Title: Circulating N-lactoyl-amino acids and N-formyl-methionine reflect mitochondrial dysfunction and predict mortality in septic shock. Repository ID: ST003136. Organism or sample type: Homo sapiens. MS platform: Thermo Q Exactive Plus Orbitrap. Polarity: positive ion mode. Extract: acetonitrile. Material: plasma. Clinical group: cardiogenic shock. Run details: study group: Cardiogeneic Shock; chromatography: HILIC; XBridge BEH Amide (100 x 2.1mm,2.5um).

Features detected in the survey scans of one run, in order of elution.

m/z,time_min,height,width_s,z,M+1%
132.102,6.85,1.0e5,35,-,-
250.111,6.85,9.9e4,9,-,-
309.129,6.85,9.5e4,12,-,-
229.154,6.85,8.6e4,21,-,-
85.040,6.85,8.2e4,456,-,-
419.177,6.85,8.0e4,11,-,-
268.102,6.85,6.7e4,8,-,-
336.139,6.85,6.7e4,11,-,-
263.088,6.85,6.5e4,6,-,-
276.196,6.85,6.5e4,16,-,-
348.070,6.85,6.1e4,24,-,-
277.103,6.85,5.5e4,5,-,-
337.061,6.87,8.9e5,15,1,13
329.201,6.87,5.5e5,6,-,-
128.953,6.87,5.2e5,5,-,-
124.087,6.87,3.9e5,50,-,-
403.083,6.87,3.5e5,6,-,-
473.149,6.87,2.8e5,6,-,-
451.167,6.87,1.6e5,6,-,-
451.203,6.87,1.6e5,7,-,-
93.065,6.87,1.5e5,52,-,-
353.036,6.87,1.2e5,25,-,-
353.191,6.87,9.9e4,6,-,-
318.129,6.87,9.8e4,25,-,-
651.134,6.87,8.6e4,10,-,-
305.171,6.87,8.0e4,5,-,-
182.081,6.87,6.9e4,15,-,-
390.982,6.87,6.5e4,17,-,-
192.050,6.87,6.4e4,16,-,-
206.122,6.87,6.1e4,32,-,-
409.103,6.87,6.0e4,6,-,-
337.196,6.89,1.2e6,7,1,14
351.212,6.89,7.5e5,7,1,19
80.049,6.89,4.6e5,78,-,-
367.207,6.89,2.0e5,7,-,-
357.233,6.89,1.6e5,6,-,-
396.989,6.89,9.8e4,15,-,-
133.061,6.89,7.5e4,31,-,-
214.032,6.89,5.8e4,71,-,-
221.132,6.91,3.2e5,12,1,12
359.043,6.91,3.0e5,29,-,-
176.103,6.91,2.6e5,26,1,11
394.145,6.91,8.6e4,6,-,-
425.065,6.91,7.2e4,7,-,-
257.074,6.93,2.9e5,15,-,-
342.188,6.93,2.6e5,6,-,-
450.158,6.93,2.5e5,6,-,-
90.055,6.93,1.4e5,57,-,-
171.090,6.93,1.2e5,29,-,-
464.187,6.93,1.0e5,7,-,-
264.119,6.93,7.0e4,26,-,-
173.140,6.93,6.9e4,5,-,-
466.131,6.93,6.9e4,5,-,-
375.018,6.93,5.8e4,26,-,-
129.102,6.95,8.2e5,9,1,7
88.076,6.95,5.9e5,29,-,-
522.202,6.95,5.6e5,7,1,20
157.061,6.95,3.0e5,60,-,-
325.113,6.95,1.6e5,7,-,-
135.096,6.95,1.6e5,26,-,-
300.167,6.95,1.5e5,9,-,-
133.080,6.95,1.4e5,30,-,-
350.228,6.95,1.1e5,7,-,-
104.107,6.95,1.1e5,57,-,-
85.028,6.95,9.6e4,10,-,-
211.069,6.95,9.5e4,10,-,-
217.129,6.95,9.4e4,6,-,-
487.166,6.95,9.0e4,7,-,-
73.076,6.95,8.0e4,77,-,-
96.068,6.95,7.9e4,29,-,-
158.081,6.95,7.2e4,14,-,-
175.108,6.95,6.5e4,14,-,-
365.105,6.95,6.3e4,10,-,-
145.049,6.95,6.0e4,9,-,-
527.158,6.97,5.5e5,7,1,20
317.132,6.97,3.4e5,7,-,-
277.139,6.97,2.3e5,10,-,-
232.140,6.97,2.1e5,7,-,-
543.132,6.97,1.8e5,7,1,24
126.103,6.97,1.0e5,27,-,-
323.152,6.97,8.7e4,7,-,-
331.147,6.99,5.4e5,11,1,8
239.139,6.99,3.6e5,9,1,15
347.121,6.99,3.5e5,10,1,15
333.105,6.99,1.7e5,7,-,-
218.150,6.99,1.4e5,7,-,-
332.193,6.99,9.8e4,6,-,-
110.071,7.01,9.5e5,40,1,6
255.047,7.01,1.1e5,15,-,-
381.025,7.01,1.1e5,28,-,-
170.085,7.01,8.7e4,41,-,-
353.141,7.01,7.9e4,10,-,-
436.142,7.01,7.7e4,5,-,-
291.155,7.03,6.5e5,11,1,13
247.140,7.03,5.6e5,8,1,8
219.134,7.03,2.1e5,8,-,-
255.134,7.03,1.6e5,9,-,-
314.182,7.03,5.5e4,9,-,-
315.185,7.05,8.5e5,9,1,7
297.175,7.05,1.3e5,11,-,-
84.081,7.05,1.1e5,16,-,-
265.009,7.07,7.3e4,15,-,-
142.026,7.07,5.6e4,65,-,-
263.013,7.10,8.2e5,17,-,-
278.987,7.10,4.9e5,13,1,6
284.995,7.10,2.7e5,18,-,-
304.162,7.10,7.7e4,10,-,-
322.077,7.12,6.4e4,8,-,-
306.977,7.14,1.1e5,28,-,-
198.085,7.14,9.2e4,37,-,-
214.059,7.14,7.8e4,27,-,-
375.098,7.14,7.6e4,50,-,-
196.010,7.14,5.6e4,18,-,-
233.150,7.16,1.1e6,6,1,12
178.059,7.16,1.5e5,47,-,-
225.123,7.18,6.5e5,8,1,12
204.134,7.18,2.4e5,12,1,9
242.090,7.18,2.3e5,12,1,9
223.075,7.18,2.2e5,12,-,-
185.032,7.18,1.1e5,39,-,-
261.031,7.18,7.3e4,10,-,-
302.135,7.20,9.9e5,14,1,13
226.116,7.20,2.7e5,13,1,11
403.164,7.20,1.6e5,10,1,16
245.057,7.20,1.1e5,12,-,-
194.033,7.20,5.7e4,40,-,-
251.160,7.27,1.4e5,8,-,-
142.086,7.27,6.7e4,10,-,-
206.055,7.35,1.7e5,18,-,-
304.187,7.35,9.2e4,8,-,-
304.161,7.38,4.3e5,8,1,14
218.150,7.38,8.2e4,9,-,-
288.167,7.40,6.5e4,9,-,-
279.155,7.42,3.1e5,14,1,11
290.146,7.42,1.2e5,12,-,-
263.160,7.42,1.1e5,13,-,-
184.920,7.42,6.2e4,66,-,-
318.202,7.44,6.0e4,14,-,-
184.108,7.46,5.3e5,16,1,8
262.140,7.46,1.1e5,12,-,-
276.155,7.46,1.1e5,12,-,-
100.112,7.48,2.2e5,80,-,-
359.124,7.48,1.2e5,66,-,-
203.138,7.48,6.1e4,13,-,-
142.948,7.53,5.6e5,27,-,-
689.211,7.53,2.4e5,8,1,30
684.255,7.53,1.4e5,8,1,28
188.115,7.55,1.3e5,7,-,-
375.223,7.55,1.2e5,7,-,-
259.140,7.55,9.3e4,13,-,-
172.108,7.55,8.5e4,9,-,-
430.161,7.55,6.3e4,64,-,-
118.086,7.57,1.2e6,57,-,-
88.076,7.57,6.3e5,51,-,-
204.148,7.57,2.7e5,12,-,-
158.129,7.57,1.7e5,10,-,-
136.062,7.57,1.3e5,83,-,-
244.165,7.57,7.9e4,13,-,-
226.904,7.57,6.0e4,55,-,-
144.927,7.59,5.3e5,67,-,-
399.144,7.59,4.4e5,20,1,19
219.170,7.59,2.1e5,12,1,9
186.912,7.59,1.7e5,53,-,-
164.921,7.59,1.4e5,66,-,-
168.946,7.62,1.2e5,65,-,-
234.918,7.62,1.1e5,62,-,-
160.901,7.62,7.5e4,67,-,-
250.892,7.62,5.8e4,61,-,-
218.150,7.62,5.7e4,12,-,-
242.642,7.68,9.2e4,9,2,29
202.886,7.68,6.4e4,53,-,-
233.150,7.79,2.0e5,11,1,12
122.081,7.81,8.1e5,74,-,-
188.139,7.81,6.5e5,9,1,9
180.904,7.81,1.9e5,53,-,-
220.925,7.81,1.4e5,33,-,-
236.998,7.81,1.2e5,72,-,-
142.939,7.81,1.0e5,69,-,-
78.956,7.81,6.3e4,78,-,-
242.907,7.81,6.1e4,39,-,-
142.948,7.83,7.4e5,31,-,-
164.930,7.83,6.2e5,52,-,-
174.124,7.83,4.5e5,13,-,-
317.056,7.83,2.9e5,284,-,-
262.907,7.83,1.2e5,40,-,-
158.922,7.83,8.7e4,308,-,-
279.686,7.83,8.0e4,14,2,28
284.889,7.83,6.1e4,41,-,-
361.020,7.83,6.0e4,44,-,-
289.151,7.90,2.9e5,12,1,12
221.150,7.92,4.0e5,9,1,9
293.170,7.92,1.3e5,7,-,-
389.973,7.92,8.7e4,72,-,-
239.139,7.92,8.0e4,10,-,-
204.134,7.94,5.7e4,9,-,-
117.074,7.97,2.0e5,5,-,-
260.171,7.97,5.8e4,10,-,-
131.101,8.03,1.2e5,5,-,-
219.083,8.05,5.2e5,11,1,6
70.065,8.05,5.1e5,6,1,9
75.055,8.05,3.7e5,77,-,-
112.087,8.05,3.5e5,5,-,-
84.044,8.05,3.3e5,10,-,-
235.057,8.05,1.2e5,15,-,-
119.090,8.05,8.8e4,464,-,-
241.064,8.05,6.1e4,7,-,-
114.066,8.07,4.3e5,19,-,-
84.081,8.07,3.5e5,4,-,-
157.108,8.07,1.3e5,6,-,-
174.088,8.07,1.2e5,11,-,-
128.101,8.07,1.1e5,11,-,-
179.090,8.07,1.0e5,12,-,-
148.108,8.07,8.3e4,10,-,-
295.077,8.07,8.1e4,12,-,-
217.053,8.07,7.6e4,9,-,-
99.067,8.07,6.1e4,77,-,-
520.121,8.07,6.0e4,6,-,-
297.020,8.07,5.7e4,29,-,-
175.111,8.09,8.5e5,17,-,-
175.125,8.09,6.3e5,15,-,-
349.230,8.09,4.4e5,10,1,13
177.061,8.09,3.4e5,27,-,-
213.075,8.09,2.4e5,15,-,-
218.150,8.09,1.3e5,15,-,-
175.042,8.09,1.3e5,9,-,-
131.089,8.09,1.3e5,4,-,-
371.212,8.09,1.2e5,9,-,-
114.103,8.11,9.0e4,16,-,-
74.023,8.11,7.2e4,10,-,-
158.092,8.13,7.8e5,15,1,7
112.087,8.13,3.9e5,9,1,5
252.134,8.13,3.1e5,10,1,19
85.076,8.13,2.5e5,21,-,-
145.108,8.13,2.5e5,11,-,-
114.055,8.13,1.8e5,39,-,-
146.092,8.13,1.6e5,11,-,-
129.113,8.13,1.1e5,14,-,-
173.103,8.13,9.7e4,12,-,-
147.105,8.13,9.1e4,12,-,-
373.171,8.13,6.6e4,7,-,-
217.154,8.13,5.6e4,12,-,-
88.076,8.15,7.0e5,10,-,-
131.090,8.15,6.6e5,5,-,-
98.096,8.15,6.2e5,11,1,7
70.065,8.15,6.2e5,17,-,-
128.071,8.15,5.9e5,20,-,-
134.100,8.15,5.5e5,30,1,10
99.092,8.15,5.0e5,19,-,-
114.091,8.15,4.8e5,21,1,10
100.076,8.15,3.1e5,28,1,8
113.107,8.15,2.7e5,10,-,-
207.051,8.15,2.0e5,15,-,-
359.164,8.15,1.7e5,11,-,-
85.065,8.15,1.6e5,15,-,-
205.092,8.15,1.5e5,12,-,-
157.108,8.15,1.4e5,11,-,-
97.076,8.15,1.3e5,35,-,-
345.148,8.15,1.1e5,15,-,-
117.102,8.15,1.1e5,20,-,-
142.086,8.15,1.0e5,14,-,-
231.069,8.15,8.7e4,20,-,-
327.008,8.15,8.4e4,22,-,-
492.114,8.15,8.0e4,28,-,-
112.076,8.15,7.9e4,29,-,-
275.038,8.15,7.8e4,26,-,-
73.063,8.15,7.6e4,15,-,-
477.150,8.15,6.9e4,11,-,-
365.188,8.15,5.8e4,11,-,-
102.091,8.17,1.3e6,19,1,7
129.102,8.17,4.5e5,10,1,11
183.110,8.17,3.5e5,10,-,-
162.125,8.17,1.7e5,11,-,-
175.195,8.17,1.6e5,11,-,-
189.150,8.17,1.4e5,6,-,-
74.024,8.17,9.5e4,9,-,-
98.060,8.17,8.7e4,114,-,-
175.091,8.17,8.7e4,7,-,-
175.136,8.17,8.1e4,14,-,-
175.044,8.17,8.1e4,11,-,-
134.094,8.17,7.7e4,27,-,-
101.107,8.17,7.6e4,14,-,-
130.081,8.17,7.2e4,14,-,-
80.049,8.19,4.2e5,204,-,-
303.069,8.19,7.2e4,9,-,-
155.079,8.21,3.3e5,29,-,-
289.053,8.21,1.9e5,19,-,-
161.123,8.21,1.7e5,6,-,-
311.035,8.21,1.6e5,20,-,-
161.122,8.21,1.4e5,10,-,-
190.157,8.21,1.4e5,10,-,-
147.108,8.21,1.3e5,12,-,-
148.110,8.21,1.2e5,17,-,-
116.075,8.21,7.0e4,31,-,-
117.074,8.23,5.3e5,16,-,-
185.069,8.23,1.4e5,16,-,-
144.138,8.23,1.2e5,14,-,-
143.118,8.23,7.7e4,24,-,-
293.218,8.23,6.2e4,11,-,-
179.128,8.25,7.4e5,12,2,20
260.197,8.25,6.2e5,9,1,11
357.249,8.25,5.9e5,11,1,18
147.119,8.25,1.0e5,12,-,-
130.082,8.25,7.0e4,7,-,-
116.067,8.25,6.6e4,17,-,-
255.145,8.30,6.5e5,10,1,10
171.053,8.30,6.8e4,23,-,-
144.102,8.32,4.3e5,19,1,9
273.080,8.32,8.8e4,22,-,-
514.096,8.32,8.3e4,25,1,18
116.090,8.34,1.2e5,19,-,-
118.086,8.38,1.2e6,52,-,-
114.066,8.38,3.9e5,185,-,-
100.112,8.38,2.3e5,21,-,-
144.982,8.38,1.1e5,296,-,-
152.071,8.38,9.5e4,375,-,-
126.091,8.38,8.8e4,14,-,-
185.128,8.42,5.9e4,11,-,-
158.118,8.53,7.0e4,15,-,-
176.142,8.55,2.0e5,13,-,-
175.138,8.55,1.3e5,15,-,-
175.134,8.55,7.2e4,12,-,-
128.953,8.59,6.8e5,46,-,-
130.123,8.59,2.4e5,13,1,7
144.927,8.59,2.3e5,210,-,-
197.126,8.59,1.6e5,12,1,12
129.139,8.59,1.4e5,12,-,-
219.108,8.59,6.1e4,12,-,-
156.077,8.74,1.1e6,122,-,-
309.165,8.74,7.6e4,53,-,-
298.187,8.83,5.4e5,17,1,13
325.160,8.87,7.1e4,28,-,-
147.076,8.94,7.1e5,71,-,-
130.050,8.94,5.5e5,49,-,-
344.014,8.94,1.6e5,67,-,-
84.044,8.96,3.4e5,208,-,-
324.001,8.96,7.3e4,71,-,-
159.149,9.02,5.1e5,30,-,-
383.965,9.06,1.1e5,70,-,-
367.991,9.09,7.3e5,72,1,11
331.054,9.09,2.5e5,74,-,-
302.019,9.09,1.2e5,65,-,-
443.986,9.09,1.2e5,71,-,-
487.950,9.09,1.1e5,80,1,16
118.086,9.13,1.2e6,153,-,-
235.092,9.13,6.8e5,76,1,10
389.973,9.13,3.6e5,74,-,-
465.968,9.13,1.6e5,74,-,-
405.947,9.13,1.0e5,74,-,-
147.113,9.19,8.3e5,8,-,-
147.076,9.19,7.1e5,15,-,-
148.060,9.19,6.0e4,103,-,-
177.087,9.21,3.1e5,256,-,-
136.062,9.34,1.2e5,435,-,-
122.081,9.54,9.4e5,143,-,-
142.948,9.54,5.9e5,10,-,-
147.113,9.86,5.2e5,12,-,-
142.948,9.99,6.2e5,21,-,-
175.119,10.08,1.2e6,5,-,-
170.092,10.08,9.4e5,32,-,-
257.074,10.08,6.4e4,220,-,-
147.113,10.10,4.8e5,70,-,-
175.119,10.15,1.2e6,13,-,-
88.076,10.19,6.8e5,194,-,-
142.948,10.19,6.6e5,37,-,-
118.123,10.19,4.1e5,284,-,-
339.038,10.19,1.1e5,180,1,13
164.930,10.21,3.6e5,244,-,-
128.953,10.26,6.6e5,178,-,-
169.061,10.43,7.8e4,18,-,-
220.925,10.47,2.7e5,235,-,-
175.119,10.58,8.4e5,7,-,-
175.119,10.69,7.6e5,57,-,-
133.097,10.69,5.7e5,88,-,-
142.948,10.72,6.0e5,7,-,-
142.948,10.78,6.2e5,9,-,-
170.092,10.89,6.5e5,42,-,-
242.907,10.91,6.8e4,203,-,-
169.061,11.13,5.5e4,17,-,-
156.077,11.24,4.6e5,18,-,-
142.948,11.33,6.2e5,25,-,-
122.081,11.35,8.3e5,50,-,-
300.892,11.44,7.9e4,202,-,-
89.035,11.46,8.5e4,417,-,-
156.077,11.57,4.1e5,8,-,-
142.948,11.59,6.1e5,8,-,-
80.049,11.59,3.8e5,66,-,-
175.119,11.66,4.6e5,70,-,-
88.076,11.68,6.7e5,25,-,-
142.948,11.68,6.1e5,16,-,-
116.071,11.68,5.5e5,156,-,-
156.077,11.68,4.0e5,137,-,-
142.948,11.97,5.5e5,7,-,-
132.077,11.97,6.2e4,11,-,-
88.076,12.03,7.2e5,39,-,-
142.948,12.03,5.8e5,21,-,-
142.948,12.43,4.7e5,14,-,-
214.032,12.58,1.1e5,167,-,-
88.076,12.73,7.2e5,14,-,-
347.017,12.76,1.7e5,131,-,-
368.999,12.76,7.2e4,129,-,-
